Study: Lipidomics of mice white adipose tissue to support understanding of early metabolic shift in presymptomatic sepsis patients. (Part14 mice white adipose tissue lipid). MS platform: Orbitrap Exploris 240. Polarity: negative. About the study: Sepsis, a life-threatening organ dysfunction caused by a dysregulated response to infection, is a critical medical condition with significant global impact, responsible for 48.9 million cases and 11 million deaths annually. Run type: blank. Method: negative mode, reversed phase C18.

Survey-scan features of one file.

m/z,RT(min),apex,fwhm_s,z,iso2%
803.196,4.76,1.3e8,5,1,63
239.060,4.76,1.0e8,5,-,-
223.028,4.76,3.8e7,5,-,-
313.078,4.76,1.8e7,5,1,14
240.059,4.76,1.3e7,5,1,7
387.097,4.76,1.2e7,5,1,19
224.027,4.76,5.5e6,5,1,-
203.087,4.76,2.0e6,6,-,-
297.047,4.76,1.6e6,5,-,-
902.113,4.77,3.2e6,9,1,-
821.186,4.77,1.4e6,7,-,-
876.158,4.78,3.4e6,9,-,-
892.084,4.81,5.7e6,11,1,-
895.082,4.82,2.9e6,12,-,-
884.053,4.83,7.1e6,12,1,47
882.055,4.83,5.8e6,12,1,-
789.144,4.93,1.7e7,5,1,59
671.099,4.93,1.1e7,5,1,48
743.139,4.93,1.0e7,5,1,56
916.006,4.93,5.4e6,5,1,48
914.009,4.93,4.5e6,5,1,-
905.112,4.93,3.6e6,5,1,54
924.037,4.93,2.8e6,5,1,82
905.978,4.93,2.1e6,5,1,62
903.980,4.93,1.4e6,5,1,-
714.054,5.15,6.5e6,6,1,70
695.130,5.15,6.0e6,6,1,38
704.025,5.15,6.0e6,7,1,92
724.083,5.15,2.7e6,5,1,43
708.021,5.15,2.1e6,7,1,21
563.129,5.15,1.8e6,4,1,30
695.994,5.15,1.3e6,7,1,55
728.107,5.15,1.2e6,6,1,68
718.046,5.15,1.2e6,6,1,9
789.144,5.17,2.1e6,4,1,53
206.973,5.20,1.4e6,76,1,-
202.079,5.29,2.7e6,6,1,-
743.139,5.30,5.1e7,5,1,56
878.032,5.30,1.2e7,7,1,93
870.001,5.30,1.0e7,7,1,51
868.003,5.30,8.8e6,7,1,-
779.115,5.30,5.7e6,5,1,83
857.131,5.30,5.7e6,6,1,-
806.134,5.30,5.6e6,5,1,61
859.111,5.30,4.4e6,7,1,66
888.061,5.30,3.4e6,6,1,50
789.144,5.30,1.3e6,5,1,67
813.174,5.42,4.0e6,6,1,49
832.099,5.42,2.9e6,6,1,78
893.155,5.42,2.3e6,5,1,76
824.068,5.43,5.3e6,6,1,42
822.070,5.43,4.8e6,6,1,-
814.039,5.43,2.6e6,6,1,56
812.042,5.43,2.0e6,6,1,-
888.060,5.54,1.9e6,5,1,53
743.139,5.55,7.5e6,5,1,57
878.032,5.55,6.0e6,5,1,91
870.001,5.55,5.1e6,5,1,56
868.003,5.55,4.5e6,5,1,-
859.106,5.55,3.0e6,5,1,64
1028.049,5.67,1.5e6,6,1,105
893.155,5.67,1.4e6,8,1,78
838.011,5.75,2.1e6,7,1,104
829.115,5.75,1.4e6,5,1,54
848.040,5.75,1.2e6,6,1,82
893.155,5.83,3.6e6,6,1,81
1028.049,5.83,2.6e6,6,1,101
1020.018,5.83,2.2e6,6,1,57
1018.020,5.83,1.6e6,6,1,-
803.105,5.83,1.4e6,7,1,64
1009.124,5.83,1.3e6,6,1,73
778.044,5.87,2.2e6,6,1,104
769.148,5.88,1.5e6,6,1,45
788.073,5.88,1.3e6,6,1,72
870.001,5.97,6.8e6,6,1,51
789.144,5.97,6.5e6,5,1,57
743.139,5.97,6.3e6,5,1,56
868.003,5.97,5.8e6,6,1,-
878.032,5.97,4.6e6,6,1,94
859.104,5.97,3.3e6,6,1,63
857.131,5.97,2.7e6,5,1,-
779.115,5.97,2.3e6,5,1,87
846.011,6.05,1.2e6,3,1,53
854.042,6.06,2.5e6,3,1,106
864.071,6.06,1.9e6,3,1,85
845.146,6.06,1.7e6,4,1,57
797.165,6.09,3.0e6,5,1,47
746.169,6.09,1.2e6,4,1,48
958.072,6.10,6.9e6,13,-,-
593.122,6.10,1.9e6,4,1,-
729.177,6.11,5.1e7,5,1,54
521.082,6.11,7.4e6,5,1,31
611.133,6.11,5.2e6,5,1,42
202.079,6.14,5.7e6,7,1,-
203.087,6.14,2.0e6,7,-,-
877.215,6.15,1.2e8,5,1,70
239.060,6.15,7.4e7,5,-,-
313.078,6.15,3.3e7,5,1,13
223.028,6.15,3.1e7,6,-,-
240.058,6.15,1.0e7,5,1,5
869.185,6.15,8.1e6,7,1,43
867.186,6.15,8.0e6,7,-,-
241.056,6.15,7.7e6,5,-,-
868.187,6.15,7.5e6,7,-,-
224.027,6.15,4.0e6,6,1,8
387.097,6.15,3.2e6,6,1,22
297.047,6.15,3.1e6,6,1,-
225.025,6.15,2.8e6,6,-,-
894.205,6.15,2.7e6,7,1,75
903.211,6.15,2.5e6,7,-,-
904.212,6.15,2.5e6,6,1,39
978.131,6.15,1.9e6,10,-,-
947.178,6.16,8.9e6,10,-,-
894.154,6.16,2.5e6,5,1,39
893.154,6.16,2.4e6,6,-,-
939.161,6.16,1.5e6,5,1,86
948.179,6.20,7.3e6,10,1,47
976.132,6.20,2.8e6,10,1,-
966.103,6.22,5.4e6,12,1,95
956.074,6.23,5.6e6,12,1,-
959.072,6.23,4.2e6,12,1,51
729.177,6.29,6.1e7,7,1,51
593.122,6.29,2.7e7,7,1,38
719.149,6.29,1.2e7,7,1,82
683.172,6.29,1.1e7,7,1,48
797.165,6.29,7.8e6,7,1,-
746.168,6.29,4.6e6,7,1,50
521.082,6.29,1.9e6,7,1,35
611.133,6.29,1.5e6,7,1,45
808.037,6.30,9.0e6,7,1,-
818.065,6.30,8.8e6,7,1,81
799.142,6.30,4.8e6,7,1,62
810.034,6.31,1.1e7,7,1,45
828.094,6.31,2.7e6,7,1,44
817.157,6.34,1.6e6,6,1,60
952.051,6.36,1.6e6,7,1,96
206.973,6.41,1.2e6,18,1,-
820.063,6.52,2.0e7,10,-,-
808.037,6.52,1.4e7,11,1,-
816.070,6.52,1.5e6,10,-,-
831.043,6.52,1.3e6,6,1,61
819.066,6.53,1.7e7,10,-,-
810.034,6.53,1.6e7,10,1,46
828.094,6.53,1.4e7,9,-,-
720.149,6.53,9.6e6,7,-,-
831.093,6.53,3.3e6,9,1,18
823.062,6.53,2.8e6,10,-,-
593.122,6.54,3.3e8,6,1,42
683.172,6.54,5.5e7,6,1,48
639.127,6.54,9.9e6,6,1,46
746.168,6.54,7.3e6,8,1,60
729.177,6.54,5.1e6,7,1,48
521.082,6.54,2.5e6,6,1,30
755.174,6.54,2.4e6,8,-,-
203.087,6.54,2.0e6,8,-,-
661.109,6.54,1.5e6,6,1,43
757.172,6.54,1.2e6,8,1,-
799.138,6.55,1.4e7,10,1,57
797.165,6.55,6.9e6,8,1,-
202.079,6.55,6.1e6,7,1,-
740.546,6.55,2.5e6,6,1,-
594.097,6.55,1.9e6,5,-,-
595.094,6.55,1.2e6,5,-,-
719.148,6.57,1.4e7,7,-,-
721.147,6.57,1.0e7,8,1,-
773.068,6.57,1.3e6,8,1,74
824.060,6.57,1.2e6,10,1,-
818.065,6.58,2.6e7,10,-,-
821.064,6.58,1.1e7,10,1,-
829.095,6.58,9.0e6,9,1,-
593.170,6.58,2.0e6,7,-,-
756.175,6.58,1.6e6,8,-,-
893.156,6.60,1.5e6,6,1,81
782.637,6.97,1.2e6,8,1,12
896.089,7.15,5.9e6,7,1,-
906.118,7.15,5.7e6,4,1,85
916.146,7.15,3.0e6,3,1,57
206.973,7.15,2.2e6,82,1,-
898.087,7.16,6.7e6,7,1,48
887.193,7.16,3.5e6,7,1,57
888.058,7.16,3.2e6,8,1,62
886.060,7.16,2.2e6,8,1,-
202.079,7.49,2.0e6,13,1,-
869.165,7.50,4.0e6,7,1,85
947.181,7.50,3.0e6,8,1,65
833.189,7.50,1.4e6,7,1,66
743.139,7.51,1.6e7,7,1,56
922.077,7.51,1.1e7,8,1,104
932.105,7.51,7.6e6,8,1,72
903.153,7.51,5.1e6,8,1,75
960.051,7.51,2.9e6,8,1,50
958.053,7.51,2.3e6,8,1,-
896.185,7.51,2.1e6,7,1,68
968.082,7.51,1.4e6,8,1,105
667.141,7.63,6.8e6,7,1,44
876.158,7.63,1.2e6,9,1,-
882.055,7.64,6.1e6,9,1,-
873.159,7.64,4.3e6,9,1,58
892.084,7.65,9.3e6,9,1,91
884.053,7.65,7.1e6,9,1,52
